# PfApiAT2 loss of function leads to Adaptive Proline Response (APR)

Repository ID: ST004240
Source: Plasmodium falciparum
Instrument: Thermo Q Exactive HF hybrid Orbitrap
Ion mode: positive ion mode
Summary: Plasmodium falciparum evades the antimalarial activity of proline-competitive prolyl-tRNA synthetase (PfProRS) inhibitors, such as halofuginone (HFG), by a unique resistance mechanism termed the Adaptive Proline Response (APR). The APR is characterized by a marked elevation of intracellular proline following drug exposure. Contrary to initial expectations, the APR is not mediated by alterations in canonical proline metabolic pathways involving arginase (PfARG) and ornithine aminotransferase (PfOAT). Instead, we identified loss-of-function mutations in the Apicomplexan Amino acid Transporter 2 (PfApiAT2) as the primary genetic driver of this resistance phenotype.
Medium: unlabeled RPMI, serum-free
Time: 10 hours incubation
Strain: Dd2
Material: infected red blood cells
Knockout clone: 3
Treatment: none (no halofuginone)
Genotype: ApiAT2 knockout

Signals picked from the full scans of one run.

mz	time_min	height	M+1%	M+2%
424.363	1.47	4.8e5	-	-
452.394	1.47	2.4e5	28	-
504.320	1.47	2.8e5	-	-
429.318	1.48	3.1e5	24	-
130.159	1.48	4.8e5	-	-
504.041	1.48	2.4e5	-	-
130.159	1.51	5.0e5	-	-
100.076	1.51	3.5e5	-	-
616.175	1.52	2.7e5	-	-
118.065	1.53	4.1e5	-	-
74.096	1.57	6.0e5	-	-
130.159	1.57	4.0e5	-	-
768.668	1.60	3.4e5	-	-
740.638	1.60	2.8e5	46	15
311.221	1.60	2.6e5	22	-
293.210	1.60	6.2e5	21	-
766.653	1.60	6.2e5	52	-
295.226	1.60	5.2e5	25	-
794.684	1.60	4.4e5	52	-
792.669	1.60	3.7e5	62	-
277.216	1.61	2.2e5	25	-
73.716	1.63	8.4e5	-	-
515.412	1.63	2.4e5	-	-
605.550	1.64	1.6e6	42	10
684.554	1.64	1.5e6	44	-
667.527	1.64	6.6e5	42	-
575.502	1.64	5.4e5	47	-
626.571	1.64	4.8e5	49	-
682.539	1.64	4.8e5	53	-
624.556	1.64	4.0e5	-	-
693.541	1.64	4.0e5	-	-
387.289	1.64	2.8e5	-	-
648.555	1.64	2.6e5	31	-
532.439	1.64	2.5e5	37	-
71.175	1.64	2.5e5	-	-
327.289	1.64	2.2e5	-	-
73.618	1.64	2.2e5	-	-
219.174	1.64	2.2e5	-	-
645.542	1.64	1.5e6	47	11
73.716	1.64	1.1e6	-	-
608.524	1.64	9.5e5	41	-
601.519	1.64	8.9e5	39	-
665.509	1.64	7.9e5	45	-
656.524	1.64	7.5e5	45	-
621.544	1.64	7.0e5	45	-
610.183	1.64	6.2e5	52	37
70.951	1.64	5.9e5	-	-
73.827	1.64	4.8e5	-	-
669.544	1.64	4.6e5	36	-
361.273	1.64	4.5e5	-	-
70.727	1.64	4.1e5	-	-
654.565	1.64	3.8e5	41	-
263.236	1.64	3.6e5	20	-
73.394	1.64	3.6e5	-	-
287.236	1.64	3.3e5	25	-
684.201	1.64	3.1e5	-	-
627.535	1.64	3.0e5	-	-
335.257	1.64	2.7e5	22	-
774.279	1.64	2.6e5	36	-
70.503	1.64	2.6e5	-	-
363.288	1.64	2.5e5	-	-
637.481	1.64	2.4e5	60	-
599.503	1.64	2.4e5	-	-
71.063	1.64	2.3e5	-	-
371.358	1.64	2.2e5	-	-
652.586	1.64	2.2e5	-	-
619.529	1.64	9.0e5	46	-
616.499	1.64	4.4e5	-	-
73.714	1.64	4.1e5	-	-
584.524	1.64	3.6e5	-	-
623.561	1.64	3.1e5	-	-
691.526	1.64	3.1e5	42	-
671.560	1.64	2.9e5	56	-
628.550	1.64	2.6e5	-	-
652.551	1.64	2.1e5	63	-
285.221	1.64	2.1e5	-	-
639.496	1.65	7.1e5	40	-
708.510	1.65	3.8e5	56	-
607.390	1.65	2.6e5	57	-
633.527	1.65	8.8e5	-	-
70.810	1.65	6.8e5	-	-
338.276	1.65	3.9e5	-	-
595.529	1.65	3.9e5	-	-
591.498	1.65	3.3e5	49	-
496.421	1.65	2.6e5	34	-
615.496	1.66	9.3e5	-	-
536.165	1.66	5.7e5	42	29
73.716	1.67	6.5e5	-	-
626.536	1.67	3.4e5	-	-
659.286	1.67	2.6e5	45	-
72.701	1.67	2.6e5	-	-
600.521	1.67	2.5e5	-	-
70.810	1.67	9.5e5	-	-
468.389	1.67	8.4e5	33	-
72.702	1.67	8.1e5	-	-
70.809	1.67	3.4e5	-	-
70.922	1.67	2.8e5	-	-
72.814	1.67	2.4e5	-	-
399.346	1.67	2.2e5	-	-
473.344	1.68	4.1e5	27	-
575.283	1.68	4.4e5	24	-
682.361	1.68	3.4e5	45	-
419.315	1.69	1.1e6	34	6
462.324	1.69	4.1e5	-	-
259.190	1.69	2.5e5	-	-
371.315	1.69	1.5e6	24	5
167.034	1.69	4.6e5	-	-
545.350	1.69	4.4e5	-	-
420.276	1.69	2.4e5	-	-
71.085	1.69	2.2e5	-	-
616.175	1.69	3.8e5	-	-
546.346	1.69	3.3e5	34	63
108.175	1.70	2.1e5	-	-
431.234	1.70	1.4e6	26	6
421.284	1.70	1.4e6	28	-
249.184	1.70	4.8e5	22	-
393.289	1.70	3.5e5	-	-
393.205	1.70	2.6e5	-	-
263.046	1.70	2.4e5	-	-
126.079	1.70	2.2e5	-	-
518.338	1.71	4.0e5	40	-
560.385	1.71	3.2e5	39	-
507.333	1.72	6.2e5	-	-
525.253	1.72	2.9e5	-	-
554.441	1.72	2.5e5	-	-
429.372	1.72	1.1e6	29	-
413.265	1.72	6.4e5	-	-
377.228	1.72	5.0e5	27	-
556.456	1.73	4.1e5	46	-
280.162	1.73	3.7e5	-	-
547.439	1.73	3.3e5	-	-
411.171	1.73	3.0e5	30	-
361.221	1.73	9.3e5	20	-
329.159	1.73	8.5e5	19	-
420.331	1.73	3.8e5	28	-
345.256	1.73	2.8e5	-	-
379.237	1.73	2.5e5	-	-
71.086	1.73	2.1e5	-	-
545.423	1.74	3.3e5	-	-
259.154	1.74	2.7e5	-	-
546.437	1.74	7.9e5	-	-
127.112	1.74	3.0e5	-	-
492.323	1.74	2.8e5	-	-
365.135	1.74	2.3e5	-	-
251.046	1.75	6.4e5	13	-
164.092	1.75	2.3e5	-	-
369.124	1.75	2.3e5	-	-
518.405	1.75	1.3e6	-	-
544.421	1.75	9.6e5	-	-
531.444	1.75	8.7e5	-	-
172.115	1.75	8.5e5	10	-
343.153	1.75	7.4e5	21	-
484.254	1.75	6.1e5	31	-
549.376	1.75	4.6e5	-	-
365.221	1.75	3.5e5	25	-
281.247	1.75	2.5e5	-	-
523.360	1.76	7.8e5	-	-
205.086	1.76	7.5e5	13	-
245.138	1.76	7.4e5	19	-
227.127	1.76	6.8e5	17	-
475.297	1.76	5.9e5	-	-
299.257	1.76	5.5e5	26	-
483.367	1.76	4.1e5	31	-
509.384	1.76	3.9e5	-	-
511.399	1.76	2.7e5	31	-
542.405	1.76	2.7e5	-	-
116.053	1.76	7.1e5	-	-
185.116	1.76	2.1e5	-	-
540.447	1.77	2.7e5	30	-
560.451	1.77	2.1e5	-	-
271.226	1.77	2.4e5	-	-
149.059	1.77	8.7e5	10	-
279.231	1.77	3.5e5	-	-
269.247	1.77	3.0e5	-	-
315.122	1.77	2.7e5	-	-
493.388	1.78	1.4e6	-	-
495.404	1.78	1.3e6	33	-
529.429	1.78	1.1e6	-	-
519.408	1.78	4.5e5	-	-
297.242	1.78	4.5e5	-	-
524.364	1.78	3.1e5	-	-
542.441	1.78	3.1e5	34	-
504.387	1.78	2.4e5	42	-
449.389	1.78	2.1e5	-	-
544.455	1.78	2.1e5	-	-
539.392	1.78	5.6e5	32	-
551.392	1.78	4.8e5	36	-
479.372	1.78	3.5e5	32	-
491.373	1.78	3.0e5	-	-
567.423	1.78	2.5e5	49	-
662.571	1.79	1.3e6	43	-
533.381	1.79	1.1e6	33	-
535.397	1.79	1.0e6	36	-
463.377	1.79	7.0e5	35	-
453.357	1.79	6.2e5	30	-
526.410	1.79	5.9e5	-	-
584.524	1.79	5.4e5	37	-
553.389	1.79	5.3e5	-	-
493.350	1.79	4.8e5	32	-
479.334	1.79	4.7e5	27	-
